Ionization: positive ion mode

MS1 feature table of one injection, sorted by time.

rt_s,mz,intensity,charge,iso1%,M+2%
118,346.964,1.1e4,2,35,-
118,347.215,8.7e3,-,-,-
118,306.542,8.5e3,2,29,-
118,315.548,3.9e3,-,-,-
118,277.771,3.1e3,-,-,-
119,305.086,6.1e3,-,-,-
119,552.736,2.9e3,2,53,-
119,408.221,7.4e3,-,-,-
119,523.226,7.1e3,2,45,-
119,590.123,5.8e3,-,-,-
119,328.695,4.8e3,-,-,-
119,295.380,4.6e3,-,-,-
119,368.722,1.1e4,2,35,-
119,368.974,9.2e3,-,-,-
119,265.080,8.3e3,-,-,-
119,534.215,7.4e3,2,46,-
119,295.179,5.7e3,-,-,-
119,491.293,4.3e3,3,81,-
119,487.239,3.6e3,2,44,-
119,509.221,3.3e3,1,36,-
119,236.999,3.0e3,-,-,-
120,272.933,5.0e3,-,-,-
120,322.191,3.1e3,-,-,-
121,364.875,9.6e3,3,55,-
121,88.954,1.7e4,-,-,-
121,198.941,1.3e4,-,-,-
121,318.879,9.6e3,-,-,-
121,88.023,8.5e3,-,-,-
121,188.919,8.2e3,-,-,-
121,350.836,6.3e3,-,-,-
121,100.112,6.3e3,-,-,-
121,280.097,5.6e3,-,-,-
121,101.950,4.6e3,-,-,-
121,368.847,4.3e3,-,-,-
121,167.549,3.6e3,-,-,-
121,182.985,3.0e3,-,-,-
121,278.198,2.8e3,-,-,-
122,381.718,4.0e3,-,-,-
122,370.728,4.0e3,2,50,-
122,274.965,2.7e3,-,-,-
122,427.225,2.0e4,2,40,-
122,315.677,1.7e4,2,35,-
122,430.227,4.3e3,1,32,-
122,348.103,5.6e3,-,-,-
122,272.936,5.1e3,-,-,-
123,255.942,9.9e3,-,-,-
123,176.554,4.5e3,-,-,-
123,472.241,8.1e3,-,-,-
123,137.045,3.2e3,-,-,-
123,247.128,3.0e3,-,-,-
124,236.073,5.5e3,-,-,-
124,239.966,4.6e3,-,-,-
124,185.022,6.3e3,-,-,-
124,358.696,3.8e3,2,60,-
124,220.023,3.2e3,-,-,-
124,295.129,2.8e3,-,-,-
124,168.025,2.8e3,-,-,-
124,276.181,2.7e3,-,-,-
125,318.165,5.4e3,2,39,-
126,218.974,4.2e3,-,-,-
127,195.121,1.2e4,-,-,-
127,220.117,1.5e4,-,-,-
127,233.077,9.6e3,-,-,-
127,217.369,5.3e3,-,-,-
127,117.039,4.1e3,-,-,-
127,242.097,3.6e3,-,-,-
128,352.150,3.2e3,2,33,-
128,252.071,1.2e4,-,-,-
129,300.689,5.1e3,2,40,-
129,413.201,3.2e3,2,60,-
129,409.170,3.0e3,-,-,-
129,424.194,1.9e4,2,39,-
129,402.212,4.0e3,2,41,-
129,461.249,3.4e3,-,-,-
129,432.181,2.9e3,2,45,-
129,247.128,1.1e4,-,-,-
130,202.013,4.2e3,-,-,-
130,533.256,3.0e3,-,-,-
130,154.990,5.4e3,-,-,-
130,239.966,5.0e3,-,-,-
130,635.802,4.8e3,2,59,-
130,431.534,1.0e4,3,65,-
130,236.070,4.9e3,-,-,-
131,255.942,1.1e4,-,-,-
131,314.198,2.9e3,2,28,-
131,147.035,2.8e3,-,-,-
131,218.151,6.7e3,1,11,-
131,231.907,4.0e3,-,-,-
131,128.019,1.1e4,-,-,-
131,408.883,3.2e3,3,57,-
132,207.109,8.9e3,1,13,-
132,201.042,9.9e3,-,-,-
132,98.535,4.1e3,-,-,-
133,646.317,3.8e3,2,55,-
133,543.273,3.0e3,-,-,-
133,118.122,5.0e3,-,-,-
133,445.872,4.4e3,-,-,-
133,334.159,8.9e3,1,19,-
133,446.261,6.6e3,-,-,-
133,316.142,5.6e3,2,36,-
133,70.012,4.5e3,-,-,-
134,417.244,1.5e4,1,21,-
134,256.462,5.7e3,-,-,-
134,593.325,5.2e3,1,29,-
134,402.189,3.0e3,2,39,-
134,517.260,1.6e4,1,23,-
134,384.184,1.3e4,2,39,-
134,472.757,1.3e4,2,53,-
134,729.409,7.5e3,1,35,-
134,630.344,5.8e3,1,30,-
134,356.205,4.4e3,2,37,-
134,527.253,3.0e3,3,64,-
135,218.977,4.1e3,-,-,-
135,530.737,3.1e3,2,57,-
135,420.257,3.2e3,-,-,-
135,255.942,1.0e4,-,-,-
136,391.227,1.9e4,3,50,-
136,378.731,4.3e3,2,41,-
136,586.343,4.1e3,2,48,-
136,285.622,3.1e3,-,-,-
136,390.212,3.1e3,-,-,-
136,532.287,2.9e3,-,-,-
136,229.155,1.0e4,-,-,-
136,270.191,6.3e3,-,-,-
136,266.648,6.0e3,-,-,-
136,318.177,7.2e3,3,48,-
136,215.092,6.3e3,-,-,-
136,304.178,3.6e3,1,20,-
136,449.726,2.7e3,-,-,-
137,476.760,8.6e3,2,43,-
137,318.173,6.8e3,3,51,-
137,462.221,3.1e3,-,-,-
137,181.071,5.1e3,-,-,-
137,454.741,3.5e3,-,-,-
137,460.723,3.2e3,-,-,-
137,500.921,3.3e3,3,80,-
138,340.683,1.2e4,2,39,-
138,446.260,6.6e3,-,-,-
138,129.979,3.6e3,-,-,-
138,258.169,2.7e3,-,-,-
138,239.149,1.2e4,-,-,-
138,201.110,3.6e3,-,-,-
138,359.659,3.5e3,-,-,-
138,607.749,2.9e3,2,71,-
138,136.062,9.0e3,-,-,-
138,231.907,4.0e3,-,-,-
138,544.058,3.2e3,-,-,-
138,353.219,2.9e3,-,-,-
138,257.979,4.9e3,-,-,-
138,592.511,4.8e3,-,-,-
138,316.052,3.4e3,-,-,-
138,592.310,3.2e3,-,-,-
138,544.308,3.0e3,-,-,-
139,592.712,3.9e3,-,-,-
139,568.744,4.7e3,-,-,-
139,557.754,4.6e3,2,54,-
139,569.067,2.7e3,2,85,-
139,589.295,3.7e3,2,54,-
140,346.221,1.5e4,1,16,-
140,448.239,6.7e3,-,-,-
140,348.174,6.4e3,-,-,-
140,447.989,6.3e3,2,59,-
140,596.982,4.5e3,3,94,-
140,229.155,1.5e4,-,-,-
140,302.199,3.6e3,-,-,-
140,159.092,1.6e4,-,-,-
140,117.057,1.4e4,-,-,-
140,132.080,1.3e4,1,16,-
140,289.049,1.3e4,1,13,-
140,115.053,1.2e4,-,-,-
140,130.064,8.7e3,1,13,-
140,498.066,8.4e3,-,-,-
140,142.065,8.1e3,-,-,-
140,188.318,7.4e3,-,-,-
140,306.039,5.5e3,-,-,-
140,145.084,5.2e3,-,-,-
140,372.999,4.6e3,-,-,-
140,160.076,3.5e3,-,-,-
140,284.071,3.4e3,-,-,-
140,579.481,3.3e3,-,-,-
140,579.681,3.1e3,-,-,-
141,622.327,1.5e4,-,-,-
141,622.074,1.1e4,2,90,-
141,227.078,7.2e3,-,-,-
141,498.263,6.5e3,-,-,-
141,497.859,5.9e3,-,-,-
141,622.827,5.3e3,-,-,-
141,590.653,4.0e3,-,-,-
141,443.245,3.9e3,-,-,-
141,442.993,3.9e3,2,63,-
141,631.810,3.5e3,-,-,-
141,505.652,3.1e3,-,-,-
141,631.563,2.7e3,-,-,-
141,631.818,3.3e3,2,39,-
141,590.312,8.8e3,-,-,-
141,654.336,4.0e3,-,-,-
142,708.362,1.5e4,2,49,-
142,416.238,6.1e3,-,-,-
142,574.677,5.3e3,-,-,-
142,590.062,4.9e3,2,93,-
142,654.343,4.7e3,-,-,-
142,640.086,3.4e3,2,46,-
142,472.451,3.1e3,-,-,-
142,654.092,3.0e3,2,99,-
142,717.590,3.0e3,2,104,-
142,708.356,1.7e4,2,43,-
142,566.891,1.3e4,-,-,-
142,567.090,1.1e4,-,-,-
142,708.106,1.0e4,2,121,-
142,566.690,9.1e3,1,12,-
142,529.280,8.9e3,-,-,-
142,529.026,7.0e3,2,66,-
142,567.291,5.8e3,-,-,-
142,574.480,5.3e3,-,-,-
142,717.844,4.2e3,2,60,-
142,574.277,3.9e3,-,-,-
142,705.029,3.9e3,3,117,-
142,538.512,2.9e3,2,62,-
142,639.833,2.9e3,2,89,-
142,538.760,2.9e3,-,-,-
142,327.175,2.9e3,3,72,-
142,386.628,1.2e4,2,35,-
142,734.300,1.0e4,1,32,13
142,529.275,6.2e3,2,35,-
143,577.264,7.1e3,1,31,-
143,633.333,3.3e3,3,100,-
143,441.331,1.0e4,1,25,-
143,221.169,8.4e3,2,34,-
143,114.091,7.1e3,-,-,-
143,475.254,4.0e3,2,53,-
143,494.020,3.7e3,-,-,-
143,493.767,3.4e3,2,60,-
143,139.018,8.0e3,-,-,-
143,505.177,4.0e3,1,22,-
143,475.506,3.9e3,-,-,-
143,281.113,3.3e3,-,-,-
143,534.288,3.8e3,3,82,-
143,475.502,3.5e3,-,-,-
143,400.970,3.0e3,2,37,-
143,682.041,2.9e3,3,126,-
144,509.607,4.6e3,3,72,-
144,401.223,2.8e3,-,-,-
144,255.945,1.3e4,-,-,-
144,692.043,3.3e3,3,101,-
144,456.234,3.1e3,-,-,-
144,304.490,2.9e3,-,-,-
144,459.246,3.3e3,2,50,-
144,618.814,3.3e3,2,45,-
144,173.929,2.8e3,-,-,-
145,590.301,5.1e3,-,-,-
145,561.285,4.5e3,2,68,-
145,590.053,3.9e3,2,73,-
145,472.926,3.4e3,3,86,-
145,261.143,1.2e4,-,-,-
145,126.993,3.8e3,-,-,-
145,624.318,3.2e3,1,31,-
145,281.058,3.0e3,-,-,-
145,572.278,2.9e3,2,42,-
145,676.338,5.9e3,-,-,-
145,676.083,3.8e3,2,128,-
145,332.180,3.6e3,-,-,-
145,455.207,3.4e3,-,-,-
146,601.317,9.3e3,1,32,-
146,320.136,3.8e3,-,-,-
146,663.338,3.2e3,2,60,-
146,362.190,2.9e3,-,-,-
146,558.286,2.8e3,2,37,-
146,718.307,2.8e3,-,-,-
146,448.577,2.8e3,3,59,-
146,547.616,5.0e3,3,95,-
146,283.175,1.9e4,1,14,-
146,321.129,3.8e3,-,-,-
146,533.863,3.6e3,-,-,-
146,378.734,3.4e3,2,58,-
147,686.316,1.9e4,1,29,-
147,527.785,8.3e3,2,50,-
147,160.077,4.4e3,-,-,-
147,364.842,3.4e3,3,62,-
147,513.265,3.1e3,1,37,-
147,300.198,3.1e3,-,-,-
147,662.335,2.9e3,3,87,-
147,667.078,2.7e3,-,-,-
147,155.155,1.7e4,1,10,-
147,362.636,1.2e4,2,38,-
147,381.609,5.0e3,-,-,-
147,504.939,2.8e3,3,85,-
147,316.210,3.1e3,1,31,-
147,466.270,2.9e3,-,-,-
147,571.300,2.8e3,3,72,-
148,169.046,3.7e3,-,-,-
148,272.933,7.1e3,-,-,-
148,118.122,4.9e3,-,-,-
148,218.974,3.9e3,-,-,-
148,257.975,4.8e3,-,-,-
148,651.806,3.4e3,2,59,-
148,547.947,3.4e3,3,84,-
149,434.878,5.3e3,3,70,-
149,470.722,5.2e3,-,-,-
149,458.555,6.8e3,3,72,-
149,239.966,5.6e3,-,-,-
149,461.250,4.9e3,3,76,-
149,471.213,3.5e3,-,-,-
149,301.119,9.9e3,1,14,-
149,534.741,3.3e3,2,81,-
149,477.561,1.3e4,3,75,-
149,384.771,1.2e4,2,47,-
149,490.209,4.5e3,3,75,-
149,393.173,2.9e3,-,-,-
150,174.022,1.1e4,-,-,-
150,520.241,5.7e3,3,93,-
150,522.290,4.4e3,2,55,-
150,760.878,4.1e3,2,82,-
150,715.834,3.1e3,2,93,-
150,213.983,2.9e3,-,-,-
151,268.656,4.8e3,-,-,-
151,129.979,3.3e3,-,-,-
151,89.507,2.8e3,-,-,-
151,88.954,2.0e4,-,-,-
151,198.941,1.6e4,-,-,-
151,318.880,1.0e4,-,-,-
151,231.908,8.0e3,-,-,-
151,280.099,6.5e3,-,-,-
151,167.012,1.7e4,-,-,-
151,585.375,1.1e4,1,27,-
151,239.969,6.1e3,1,23,-
151,257.979,4.7e3,-,-,-
151,293.189,4.1e3,2,35,-
152,120.081,7.1e3,-,-,-
152,765.368,2.1e4,2,74,-
152,392.928,1.6e4,-,-,-
152,535.880,5.3e3,3,83,-
152,517.909,5.3e3,3,98,-
152,402.163,4.2e3,2,38,-
152,388.931,3.3e3,-,-,-
152,488.282,2.9e3,-,-,-
152,523.234,2.2e4,3,84,-
152,392.677,2.1e4,2,36,-
152,195.087,6.3e3,-,-,-
152,264.181,4.5e3,-,-,-
152,295.128,3.8e3,-,-,-
152,776.365,3.5e3,2,72,-
152,402.416,3.4e3,-,-,-
152,617.321,2.7e3,-,-,-
153,396.873,1.4e4,3,63,-
153,263.138,5.4e3,-,-,-
153,588.777,4.1e3,2,48,-
153,594.804,3.2e3,2,77,-
153,560.254,3.2e3,3,83,-
153,344.227,1.6e4,1,14,-
153,588.034,5.7e3,2,74,-
153,587.782,5.0e3,2,93,-
153,130.158,4.2e3,-,-,-
153,365.155,3.9e3,-,-,-
153,582.539,3.6e3,2,52,-
154,327.200,2.3e4,1,13,-
154,622.920,4.2e3,-,-,-
154,519.271,4.2e3,3,64,-
154,623.120,3.9e3,-,-,-
154,600.311,3.6e3,-,-,-
154,147.035,3.1e3,-,-,-
154,257.979,4.2e3,-,-,-
154,653.326,3.7e3,1,39,-
154,600.110,3.1e3,-,-,-
155,255.945,1.2e4,1,17,-
155,239.966,5.7e3,-,-,-
155,547.758,4.9e3,-,-,-
155,126.989,3.8e3,-,-,-
155,358.197,7.1e3,-,-,-
155,491.749,5.0e3,2,55,-
155,526.044,2.9e3,2,69,-
155,472.288,4.6e3,2,42,-
155,167.549,4.6e3,-,-,-
156,719.214,1.4e4,-,-,-
156,629.444,1.0e4,-,-,-
156,583.277,7.8e3,2,49,-
156,719.502,5.4e3,-,-,-
156,629.691,3.7e3,-,-,-
156,559.508,3.5e3,-,-,-
156,401.837,2.8e3,3,71,-
156,718.928,1.8e4,-,-,-
156,719.071,1.8e4,-,-,-
156,629.319,1.3e4,-,-,-
156,718.785,1.3e4,-,-,-
156,629.187,1.2e4,-,-,-
156,719.356,1.0e4,-,-,-
156,629.438,8.8e3,-,-,-
156,718.641,6.0e3,1,45,49
156,844.740,4.6e3,-,-,-
156,559.394,3.6e3,3,64,-
156,559.617,3.6e3,-,-,-
156,845.068,2.9e3,-,-,-
156,628.937,2.8e3,-,-,-
156,386.731,2.8e3,-,-,-
156,644.839,2.7e3,-,-,-
156,838.412,1.0e4,3,122,-
156,629.064,7.7e3,2,88,-
156,745.509,7.3e3,-,-,-
156,578.055,6.2e3,-,-,-
156,782.412,6.2e3,3,148,-
156,745.797,6.0e3,-,-,-
